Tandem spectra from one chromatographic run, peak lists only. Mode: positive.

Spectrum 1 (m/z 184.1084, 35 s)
95.060 (3), 96.068 (39), 97.076 (9), 110.084 (4), 113.963 (3), 123.092 (3), 124.087 (38), 140.118 (5), 142.050 (4), 167.082 (5), 184.108 (100)

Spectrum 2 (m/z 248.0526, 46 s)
127.033 (100), 248.053 (16)

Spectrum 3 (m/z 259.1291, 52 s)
83.051 (1), 84.082 (2), 86.061 (1), 97.030 (2), 111.044 (2), 113.001 (3), 129.102 (1), 146.081 (1), 151.087 (1), 163.087 (1), 170.081 (1), 184.085 (11), 185.093 (3), 186.100 (2), 199.108 (2), 212.079 (3), 213.087 (7), 223.108 (4), 241.119 (2), 244.106 (22), 244.142 (4), 259.129 (100)

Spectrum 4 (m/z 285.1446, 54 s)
138.055 (1), 138.091 (1), 178.087 (1), 195.114 (1), 197.092 (12), 224.116 (6), 225.124 (7), 226.132 (4), 239.103 (10), 239.139 (6), 249.124 (1), 252.111 (11), 253.119 (2), 267.134 (1), 270.121 (17), 285.145 (100)

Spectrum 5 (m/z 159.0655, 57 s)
75.044 (11), 81.034 (46), 83.049 (7), 85.029 (100), 85.065 (9), 97.029 (25), 99.044 (77), 102.055 (11), 109.029 (24), 111.020 (7), 111.044 (8), 113.060 (25), 117.055 (10), 127.039 (29), 128.951 (13), 128.986 (11), 135.946 (7), 141.055 (8), 146.961 (12), 146.997 (14), 153.956 (7), 159.066 (76)

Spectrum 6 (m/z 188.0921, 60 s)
82.065 (9), 83.049 (42), 84.045 (100), 85.029 (89), 86.060 (17), 87.044 (6), 98.060 (7), 100.076 (7), 110.060 (19), 111.044 (85), 114.055 (8), 126.055 (36), 128.071 (98), 129.055 (27), 131.090 (6), 146.081 (23), 152.071 (7), 156.066 (4), 170.081 (28), 188.092 (31)

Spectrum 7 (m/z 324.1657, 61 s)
82.066 (5), 84.045 (22), 84.081 (5), 85.029 (5), 86.060 (5), 87.044 (11), 98.060 (11), 100.076 (5), 102.055 (6), 104.071 (5), 110.060 (6), 111.044 (6), 116.071 (22), 127.032 (8), 128.071 (15), 130.086 (31), 146.081 (100), 160.097 (8), 242.102 (5), 256.119 (6), 274.129 (26), 292.139 (91)

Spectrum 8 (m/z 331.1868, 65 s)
84.081 (1), 115.039 (1), 129.102 (1), 186.100 (9), 197.092 (6), 211.108 (8), 212.092 (2), 212.116 (4), 224.116 (4), 225.124 (10), 238.095 (2), 244.118 (2), 252.111 (18), 253.119 (7), 256.105 (6), 257.113 (8), 267.135 (1), 271.129 (18), 284.137 (18), 285.145 (2), 316.163 (6), 331.187 (100)

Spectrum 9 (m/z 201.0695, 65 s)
111.044 (4), 127.016 (69), 142.056 (4), 168.035 (10), 186.047 (12), 201.070 (100)

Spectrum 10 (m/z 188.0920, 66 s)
82.065 (10), 83.049 (35), 84.045 (100), 85.029 (25), 86.060 (13), 96.044 (5), 97.029 (4), 98.060 (7), 99.044 (20), 100.076 (6), 110.060 (21), 111.044 (54), 114.055 (9), 126.055 (53), 128.071 (73), 129.055 (10), 146.081 (18), 152.071 (8), 170.081 (36), 188.092 (25)

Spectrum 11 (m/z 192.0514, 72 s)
88.022 (10), 119.049 (10), 119.994 (100), 192.051 (34)

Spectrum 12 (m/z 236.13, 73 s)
117.055 (2), 159.065 (46), 162.092 (2), 172.097 (2), 176.107 (4), 218.118 (6), 236.129 (100)

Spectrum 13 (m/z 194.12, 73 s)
88.022 (1), 90.017 (1), 115.075 (3), 121.089 (7), 121.990 (21), 124.051 (1), 135.044 (5), 162.091 (2), 176.071 (1), 176.106 (1), 179.094 (2), 194.118 (100)

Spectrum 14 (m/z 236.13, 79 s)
159.065 (48), 162.092 (2), 176.107 (4), 218.118 (5), 236.129 (100)

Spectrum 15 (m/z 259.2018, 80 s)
112.076 (100), 130.086 (6), 172.133 (6), 189.160 (5), 241.228 (5), 259.203 (88)

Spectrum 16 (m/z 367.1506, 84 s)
130.065 (16), 144.081 (51), 156.081 (48), 160.076 (12), 168.081 (18), 170.060 (29), 182.060 (17), 184.076 (35), 188.071 (40), 202.086 (40), 212.071 (14), 229.098 (59), 230.081 (100), 247.108 (53), 254.081 (21), 258.113 (22), 276.123 (11), 296.092 (11), 314.102 (12), 332.113 (33), 350.125 (16), 367.151 (41)

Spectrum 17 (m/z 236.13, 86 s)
159.065 (48), 162.091 (2), 176.107 (4), 218.118 (5), 236.128 (100)

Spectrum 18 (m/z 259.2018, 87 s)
84.081 (6), 112.076 (100), 130.087 (8), 172.134 (5), 200.128 (4), 241.228 (4), 259.202 (90)

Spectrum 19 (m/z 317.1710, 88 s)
172.084 (1), 186.100 (11), 197.092 (7), 199.108 (3), 200.116 (1), 210.100 (1), 211.108 (9), 224.115 (1), 225.124 (2), 226.131 (6), 227.139 (1), 238.095 (3), 239.103 (3), 241.155 (3), 243.098 (2), 252.110 (3), 258.157 (6), 259.129 (1), 270.121 (13), 271.129 (1), 302.147 (4), 317.171 (100)

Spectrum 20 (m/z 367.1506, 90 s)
130.065 (17), 144.081 (50), 156.081 (40), 160.076 (12), 168.081 (17), 170.060 (32), 182.060 (15), 184.076 (35), 188.071 (39), 202.087 (39), 212.071 (14), 229.098 (63), 230.082 (100), 247.108 (51), 254.082 (19), 258.113 (24), 276.123 (11), 314.102 (12), 331.128 (11), 332.113 (30), 350.125 (15), 367.150 (38)

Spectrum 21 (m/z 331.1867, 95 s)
186.100 (9), 193.098 (1), 197.093 (2), 224.116 (4), 225.124 (10), 244.117 (1), 252.111 (20), 253.119 (8), 257.114 (10), 258.122 (1), 267.135 (1), 271.130 (1), 284.137 (19), 285.145 (2), 316.163 (7), 331.187 (100)

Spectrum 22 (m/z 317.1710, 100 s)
137.071 (1), 186.100 (12), 197.092 (7), 199.108 (3), 200.116 (1), 210.100 (1), 211.108 (11), 224.116 (1), 225.124 (2), 226.131 (6), 227.139 (1), 238.095 (4), 239.103 (3), 241.155 (3), 243.098 (2), 252.110 (3), 258.157 (6), 259.129 (2), 270.121 (14), 271.129 (1), 302.147 (4), 317.171 (100)

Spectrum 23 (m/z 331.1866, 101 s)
84.081 (1), 137.071 (1), 186.100 (11), 197.093 (2), 211.108 (1), 224.116 (5), 225.088 (1), 225.124 (10), 252.111 (20), 253.119 (7), 257.113 (14), 258.121 (1), 267.133 (1), 273.145 (1), 284.137 (20), 285.144 (2), 301.139 (1), 316.163 (7), 331.187 (100)

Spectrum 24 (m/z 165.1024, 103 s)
78.967 (17), 87.044 (6), 94.065 (24), 101.060 (5), 118.065 (23), 130.065 (20), 136.076 (100), 148.076 (52), 165.103 (5)

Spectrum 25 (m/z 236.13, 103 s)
86.060 (7), 105.070 (3), 121.076 (2), 159.065 (58), 162.091 (3), 176.107 (3), 218.118 (3), 236.128 (100)

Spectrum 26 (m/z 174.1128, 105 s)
85.029 (18), 87.044 (5), 89.023 (7), 99.044 (6), 100.039 (5), 114.055 (7), 114.091 (13), 117.055 (78), 128.071 (15), 132.066 (100), 142.050 (5), 142.086 (8), 156.066 (5), 174.113 (64)

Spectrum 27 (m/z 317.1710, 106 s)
186.100 (12), 197.092 (7), 199.108 (3), 200.116 (1), 210.100 (1), 211.108 (9), 224.116 (1), 225.124 (2), 226.131 (6), 227.139 (1), 238.095 (3), 239.103 (3), 241.155 (3), 243.098 (2), 243.134 (1), 252.110 (3), 258.157 (6), 259.129 (1), 270.121 (13), 271.129 (1), 302.147 (4), 317.171 (100)

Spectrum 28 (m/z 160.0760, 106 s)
113.964 (2), 115.054 (3), 117.057 (2), 118.065 (6), 132.045 (11), 132.081 (24), 142.065 (8), 160.076 (100)

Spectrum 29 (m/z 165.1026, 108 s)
94.065 (25), 118.065 (25), 130.065 (23), 136.076 (100), 148.076 (54), 165.103 (5)

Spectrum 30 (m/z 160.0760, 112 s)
115.054 (3), 117.057 (2), 118.065 (6), 132.045 (10), 132.081 (24), 142.065 (8), 160.076 (100)

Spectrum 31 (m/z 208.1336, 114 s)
79.054 (2), 103.054 (15), 107.049 (11), 131.049 (34), 149.060 (10), 208.134 (100)

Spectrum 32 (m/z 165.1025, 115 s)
94.065 (24), 118.065 (23), 130.065 (22), 136.076 (100), 148.076 (53)

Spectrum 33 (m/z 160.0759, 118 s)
115.054 (3), 117.057 (2), 118.065 (6), 132.045 (11), 132.081 (25), 142.065 (8), 160.076 (100)

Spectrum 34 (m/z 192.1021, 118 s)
105.070 (9), 118.065 (5), 119.049 (41), 119.073 (10), 119.994 (14), 120.081 (9), 146.097 (100), 192.102 (41)

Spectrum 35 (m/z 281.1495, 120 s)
84.081 (2), 86.097 (1), 110.071 (1), 111.044 (1), 120.081 (1), 122.071 (1), 123.079 (6), 129.102 (1), 136.076 (4), 150.055 (1), 182.081 (1), 235.107 (1), 235.146 (2), 245.129 (25), 263.103 (2), 263.139 (23), 264.087 (1), 264.125 (1), 281.150 (100)

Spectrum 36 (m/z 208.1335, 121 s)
79.054 (2), 103.054 (16), 107.049 (12), 131.049 (36), 149.060 (11), 208.133 (100)

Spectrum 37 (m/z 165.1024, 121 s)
94.065 (24), 118.065 (23), 130.065 (22), 136.076 (100), 148.076 (53)

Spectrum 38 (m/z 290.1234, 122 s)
84.045 (8), 84.081 (5), 96.045 (6), 98.060 (8), 126.055 (18), 138.055 (100), 144.066 (20), 168.066 (17), 186.076 (10)

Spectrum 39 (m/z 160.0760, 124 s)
101.060 (1), 113.964 (2), 115.054 (3), 117.057 (2), 118.065 (6), 131.975 (1), 132.045 (10), 132.081 (25), 142.065 (8), 160.076 (100)

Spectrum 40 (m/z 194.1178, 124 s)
103.054 (4), 131.049 (7), 148.112 (100), 194.118 (75)

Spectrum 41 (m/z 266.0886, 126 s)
84.081 (3), 113.023 (8), 127.039 (4), 136.062 (40), 150.078 (7), 162.078 (59), 164.144 (6), 188.057 (40), 206.067 (41), 206.117 (4), 216.052 (4), 220.083 (10), 248.076 (13), 248.165 (3), 266.089 (100)

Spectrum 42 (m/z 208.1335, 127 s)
79.055 (1), 84.960 (3), 103.054 (10), 107.049 (8), 131.049 (24), 146.060 (3), 149.060 (9), 190.122 (2), 208.134 (100)

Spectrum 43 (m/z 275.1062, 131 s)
86.097 (5), 87.044 (19), 91.021 (12), 133.032 (100), 143.082 (6), 167.082 (4), 172.043 (5), 189.069 (5), 215.086 (11), 243.080 (6), 275.106 (98)

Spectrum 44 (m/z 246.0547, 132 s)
84.045 (3), 95.060 (22), 99.044 (3), 110.060 (3), 111.055 (9), 113.060 (5), 121.064 (3), 122.071 (4), 126.055 (3), 128.071 (4), 138.066 (19), 139.039 (3), 140.028 (6), 159.023 (3), 186.033 (41), 187.096 (8), 200.049 (8), 210.149 (3), 214.105 (3), 218.060 (5), 228.142 (3), 246.055 (100)

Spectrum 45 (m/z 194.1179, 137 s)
80.050 (4), 86.096 (1), 101.060 (1), 106.065 (1), 120.081 (1), 121.089 (4), 124.051 (2), 134.060 (1), 134.096 (2), 135.044 (6), 136.076 (1), 137.084 (1), 138.091 (1), 148.112 (10), 149.060 (1), 162.055 (1), 162.092 (6), 166.087 (2), 176.072 (1), 176.107 (11), 176.143 (2), 194.118 (100)

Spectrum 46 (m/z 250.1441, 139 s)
86.060 (2), 100.076 (3), 126.025 (2), 127.032 (7), 154.020 (25), 171.046 (44), 176.107 (3), 190.123 (2), 232.133 (4), 250.144 (100)

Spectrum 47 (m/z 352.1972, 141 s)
82.065 (10), 83.049 (12), 84.045 (15), 84.081 (13), 85.029 (23), 86.097 (9), 88.076 (29), 97.065 (13), 98.060 (15), 112.076 (15), 114.091 (13), 118.086 (10), 127.032 (29), 142.086 (17), 143.071 (13), 144.102 (28), 160.097 (100), 174.113 (57), 186.113 (13), 288.145 (10), 320.171 (61), 334.135 (12)

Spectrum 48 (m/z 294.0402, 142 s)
114.025 (10), 127.033 (100), 128.040 (58), 160.030 (5), 215.073 (11), 247.062 (7)

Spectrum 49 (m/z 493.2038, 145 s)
84.045 (5), 96.045 (4), 98.060 (5), 126.055 (24), 138.055 (100), 144.066 (19), 168.066 (33), 186.076 (28), 204.087 (40)

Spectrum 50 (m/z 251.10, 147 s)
88.039 (22), 146.060 (100), 233.129 (5), 251.103 (8)

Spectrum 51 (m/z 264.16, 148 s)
84.081 (1), 86.060 (4), 86.097 (2), 104.071 (34), 111.044 (3), 115.076 (2), 190.123 (3), 204.139 (2), 218.118 (2), 232.114 (2), 246.112 (3), 246.148 (3), 264.160 (100)

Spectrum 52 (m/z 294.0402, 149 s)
114.025 (11), 127.033 (100), 128.040 (59), 160.030 (5), 215.073 (12), 247.063 (8)

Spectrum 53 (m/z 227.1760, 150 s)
84.081 (4), 86.097 (7), 93.070 (3), 96.081 (14), 97.065 (3), 98.097 (3), 100.112 (14), 107.085 (3), 110.071 (5), 111.044 (3), 112.112 (2), 113.107 (2), 114.092 (10), 121.064 (3), 121.101 (2), 124.075 (2), 139.039 (3), 145.097 (2), 199.087 (5), 209.128 (3), 209.166 (22), 227.176 (100)

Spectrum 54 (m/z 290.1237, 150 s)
84.045 (5), 96.045 (6), 98.060 (7), 126.055 (18), 138.055 (100), 144.066 (20), 168.066 (16), 186.076 (11), 216.123 (5)

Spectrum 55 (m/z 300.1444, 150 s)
81.034 (10), 82.065 (16), 84.045 (6), 84.081 (11), 86.097 (11), 109.029 (16), 113.060 (97), 116.071 (7), 127.039 (19), 128.071 (32), 129.102 (6), 136.062 (16), 141.055 (52), 159.066 (43), 173.081 (100), 201.124 (6), 226.108 (12), 227.085 (5), 240.123 (6), 300.144 (39)

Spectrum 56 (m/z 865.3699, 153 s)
84.045 (8), 116.071 (15), 126.055 (26), 128.071 (65), 138.055 (78), 142.086 (11), 144.066 (28), 168.066 (31), 173.092 (37), 174.077 (9), 186.076 (26), 187.108 (8), 191.103 (100), 204.087 (16), 205.118 (23), 271.129 (8), 301.139 (25), 316.149 (10), 329.135 (10), 334.161 (63), 477.220 (33), 662.289 (47)

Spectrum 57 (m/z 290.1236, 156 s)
84.045 (4), 96.044 (6), 98.060 (6), 126.055 (18), 138.055 (100), 144.066 (21), 168.066 (17), 186.076 (11)

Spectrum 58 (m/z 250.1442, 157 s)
84.081 (1), 86.060 (1), 86.097 (1), 95.049 (2), 100.076 (12), 105.070 (5), 110.097 (1), 113.060 (1), 129.102 (1), 162.091 (1), 176.107 (3), 190.122 (2), 201.075 (1), 204.102 (1), 206.118 (2), 208.133 (1), 215.092 (1), 218.119 (1), 218.154 (1), 232.098 (1), 232.132 (2), 250.144 (100)

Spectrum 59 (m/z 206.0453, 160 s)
132.045 (5), 146.060 (5), 178.050 (100), 188.107 (31), 188.987 (9), 206.045 (94)

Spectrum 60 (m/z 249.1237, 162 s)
130.065 (6), 144.081 (42), 146.060 (4), 154.065 (7), 158.097 (65), 160.076 (6), 168.081 (23), 172.076 (52), 186.092 (5), 188.071 (15), 196.076 (13), 214.087 (54), 231.113 (31), 232.097 (100), 249.124 (29)

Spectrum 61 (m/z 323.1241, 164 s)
84.044 (3), 84.081 (8), 86.097 (6), 87.044 (4), 99.044 (3), 101.060 (7), 110.071 (3), 111.044 (5), 127.039 (5), 129.102 (4), 155.034 (3), 187.087 (2), 255.076 (8), 259.107 (3), 273.087 (11), 277.118 (5), 287.103 (29), 291.098 (31), 291.134 (4), 305.113 (29), 305.150 (8), 323.124 (100)

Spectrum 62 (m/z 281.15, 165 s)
84.045 (3), 84.081 (4), 86.097 (4), 121.065 (9), 129.102 (2), 136.076 (2), 138.092 (3), 144.066 (2), 146.064 (2), 147.092 (17), 160.079 (6), 165.103 (7), 203.121 (2), 221.131 (2), 223.117 (2), 231.114 (4), 235.146 (2), 249.124 (3), 263.103 (3), 263.139 (19), 264.123 (5), 281.151 (100)

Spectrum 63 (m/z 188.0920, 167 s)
82.029 (5), 86.060 (19), 96.044 (16), 114.055 (44), 128.071 (100), 146.081 (81), 156.066 (38), 188.092 (9)

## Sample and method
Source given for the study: environmental samples
Mass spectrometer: Q Exactive
Extract: solid-phase extraction (PPL)
Material: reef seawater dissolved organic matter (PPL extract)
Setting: coral reef, Moorea
Data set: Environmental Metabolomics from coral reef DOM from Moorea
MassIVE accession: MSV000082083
